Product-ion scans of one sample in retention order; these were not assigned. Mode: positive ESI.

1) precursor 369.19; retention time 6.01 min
97.065: 62
111.081: 14
153.127: 106
154.131: 22
155.143: 12
201.042: 16
216.065: 1000
217.069: 220
218.071: 14

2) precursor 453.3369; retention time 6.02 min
95.086: 445
107.086: 385
109.101: 354
119.086: 590
121.101: 355
133.101: 454
161.133: 376
187.148: 948
189.164: 538
201.164: 1000
203.179: 349
205.159: 320
215.179: 373
407.331: 516

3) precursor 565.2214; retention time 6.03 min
253.122: 136
264.115: 55
265.122: 102
281.117: 649
282.121: 79
296.141: 1000
297.144: 113
505.201: 347
506.207: 84
521.196: 117
522.201: 105
533.196: 69
535.174: 53
550.201: 90

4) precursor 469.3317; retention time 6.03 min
95.086: 214
107.086: 206
109.102: 202
119.086: 373
121.101: 174
133.101: 161
161.133: 135
163.148: 165
175.148: 945
189.164: 1000
195.138: 176
203.143: 214
217.159: 226
423.326: 132

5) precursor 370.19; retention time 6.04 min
57.071: 11
93.070: 12
97.065: 89
98.069: 33
99.081: 14
111.081: 20
153.127: 113
154.131: 97
155.144: 13
201.042: 12
202.045: 11
216.066: 939
217.069: 1000
218.071: 171

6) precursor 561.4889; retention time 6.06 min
55.055: 191
57.071: 267
67.055: 640
69.071: 483
81.070: 1000
83.086: 445
93.070: 205
95.086: 968
97.102: 324
107.086: 211
109.102: 546
121.101: 283
123.117: 280
135.117: 293

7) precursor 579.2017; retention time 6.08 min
201.091: 48
215.107: 365
216.110: 48
229.122: 947
230.130: 813
231.133: 80
255.102: 50
283.098: 53
323.091: 1000
324.094: 122
349.071: 142
503.186: 116
508.153: 48
519.179: 44

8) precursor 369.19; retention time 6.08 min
97.065: 73
111.081: 16
153.127: 120
154.131: 26
201.042: 13
216.065: 1000
217.069: 247
218.070: 16

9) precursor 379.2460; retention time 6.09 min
67.055: 17
81.070: 40
93.070: 14
95.086: 35
121.102: 13
147.116: 11
174.990: 11
189.005: 17
193.084: 12
319.225: 1000
320.228: 132
334.120: 37
337.206: 12
379.246: 514

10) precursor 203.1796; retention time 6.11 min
69.070: 121
81.070: 358
93.070: 91
95.086: 618
105.070: 378
107.086: 248
109.101: 438
119.086: 505
121.101: 194
133.101: 524
147.117: 903
161.132: 321
175.148: 117
203.179: 1000

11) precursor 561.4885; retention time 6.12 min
55.055: 188
57.071: 220
67.055: 615
69.070: 392
81.070: 1000
83.086: 388
93.070: 217
95.086: 979
97.102: 292
107.086: 214
109.101: 583
121.101: 238
123.117: 270
135.117: 224

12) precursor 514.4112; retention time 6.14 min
57.071: 105
60.045: 667
81.070: 107
95.086: 126
102.055: 720
109.102: 107
198.149: 167
216.160: 173
258.170: 298
264.269: 1000
265.275: 107
282.279: 667
324.290: 159
342.301: 285

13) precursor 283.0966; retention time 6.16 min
69.071: 12
81.070: 44
95.086: 30
137.133: 27
147.044: 16
159.045: 11
224.083: 13
227.107: 34
240.078: 272
241.083: 39
255.102: 1000
256.105: 116
269.081: 10
283.096: 271

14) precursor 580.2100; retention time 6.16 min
227.107: 119
239.106: 13
241.086: 21
241.122: 100
255.102: 1000
256.109: 177
267.102: 29
269.117: 234
270.122: 12
283.096: 161
284.104: 47
285.112: 56
295.096: 14
298.120: 58

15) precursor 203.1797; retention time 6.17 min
69.071: 150
81.070: 474
95.086: 285
105.070: 255
107.086: 149
109.102: 213
119.086: 233
121.101: 144
133.101: 511
147.117: 1000
148.120: 84
160.125: 78
161.133: 287
203.180: 787

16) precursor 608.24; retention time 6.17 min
229.122: 378
279.102: 297
280.109: 435
283.133: 669
296.104: 1000
297.109: 461
311.128: 870
312.134: 807
476.158: 286
477.166: 505
478.172: 256
519.218: 317
547.212: 351
548.216: 325

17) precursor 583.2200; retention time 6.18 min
227.107: 187
228.110: 142
241.122: 100
242.126: 97
255.102: 1000
256.105: 987
257.109: 238
269.117: 177
270.120: 177
271.123: 40
283.096: 128
284.101: 158
285.109: 118
286.115: 69

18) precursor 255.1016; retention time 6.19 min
57.071: 23
69.071: 28
83.086: 24
195.081: 71
196.088: 42
209.096: 52
212.083: 130
223.076: 23
224.083: 62
227.107: 887
228.110: 109
240.078: 400
241.085: 135
255.102: 1000

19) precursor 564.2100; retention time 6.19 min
241.122: 560
242.126: 130
253.122: 193
254.126: 53
255.102: 352
256.106: 107
267.101: 53
269.117: 1000
270.121: 317
281.117: 99
283.097: 87
295.097: 348
296.100: 98
521.157: 51

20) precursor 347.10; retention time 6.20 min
233.081: 241
234.085: 519
235.086: 123
261.076: 167
262.079: 494
263.082: 130
286.079: 193
304.090: 343
305.092: 116
310.080: 185
328.090: 1000
329.093: 356
331.077: 499
332.079: 179

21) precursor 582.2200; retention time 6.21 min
114.092: 80
227.107: 158
228.110: 31
241.086: 28
241.122: 83
255.102: 1000
256.106: 336
257.111: 43
269.117: 185
270.120: 62
283.096: 161
284.102: 90
285.111: 66
298.120: 34

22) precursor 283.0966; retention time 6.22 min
57.070: 31
69.070: 44
71.085: 26
81.069: 35
83.085: 43
95.086: 41
97.102: 33
109.101: 24
227.106: 24
240.078: 283
241.083: 31
255.102: 1000
256.105: 109
283.097: 273

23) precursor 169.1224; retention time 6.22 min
55.055: 153
57.071: 174
67.055: 148
68.998: 171
69.071: 67
71.013: 810
81.034: 71
81.070: 220
83.086: 67
99.044: 222
113.060: 358
117.960: 64
127.075: 94
169.122: 1000

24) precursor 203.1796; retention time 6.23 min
81.070: 220
93.070: 126
95.086: 515
105.070: 220
107.086: 275
109.102: 353
119.086: 214
121.101: 154
123.117: 77
133.101: 267
147.117: 508
161.133: 193
175.148: 105
203.180: 1000

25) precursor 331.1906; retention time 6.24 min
57.071: 62
69.071: 18
85.065: 45
93.070: 53
95.086: 21
97.065: 249
107.086: 18
111.081: 337
147.044: 97
153.127: 1000
154.131: 55
199.075: 78
215.107: 12
231.102: 46

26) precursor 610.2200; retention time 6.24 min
222.104: 242
223.111: 123
239.107: 118
249.091: 77
250.098: 93
251.106: 107
252.114: 188
253.121: 126
267.102: 685
268.106: 209
281.117: 133
282.125: 1000
283.128: 313
594.190: 70

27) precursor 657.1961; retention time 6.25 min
207.080: 181
208.088: 583
226.098: 169
236.083: 216
268.110: 151
271.096: 175
311.091: 201
509.163: 186
520.152: 214
535.176: 501
537.161: 245
553.186: 1000
569.164: 522
581.181: 362

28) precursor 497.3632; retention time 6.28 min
81.070: 351
95.086: 548
107.086: 353
109.101: 641
119.086: 364
121.101: 708
133.101: 598
135.117: 554
149.132: 304
161.132: 422
175.148: 374
187.148: 391
189.164: 425
229.195: 1000

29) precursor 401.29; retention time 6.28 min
57.071: 1000
67.055: 194
69.070: 193
71.086: 899
81.070: 410
83.086: 366
85.102: 606
95.086: 725
97.029: 843
97.102: 189
99.044: 172
109.101: 407
127.039: 177
283.263: 203

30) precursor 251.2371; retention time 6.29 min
55.055: 115
57.034: 415
57.071: 336
67.055: 369
69.071: 277
71.086: 331
81.070: 563
83.086: 182
95.086: 1000
97.102: 145
109.101: 434
121.101: 169
169.159: 526
251.237: 117

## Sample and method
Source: Euphorbiaceae
MS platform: Q-Exactive Plus
Preparation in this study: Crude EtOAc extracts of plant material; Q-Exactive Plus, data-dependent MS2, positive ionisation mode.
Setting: New Caledonia
Material: plant crude extract
Method: Q-Exactive Plus, ddMS2, positive mode
Extract: ethyl acetate
Study: New Caledonian Euphorbiaceae part1
Keywords: euphorbiaceae, new-caledonia
Repository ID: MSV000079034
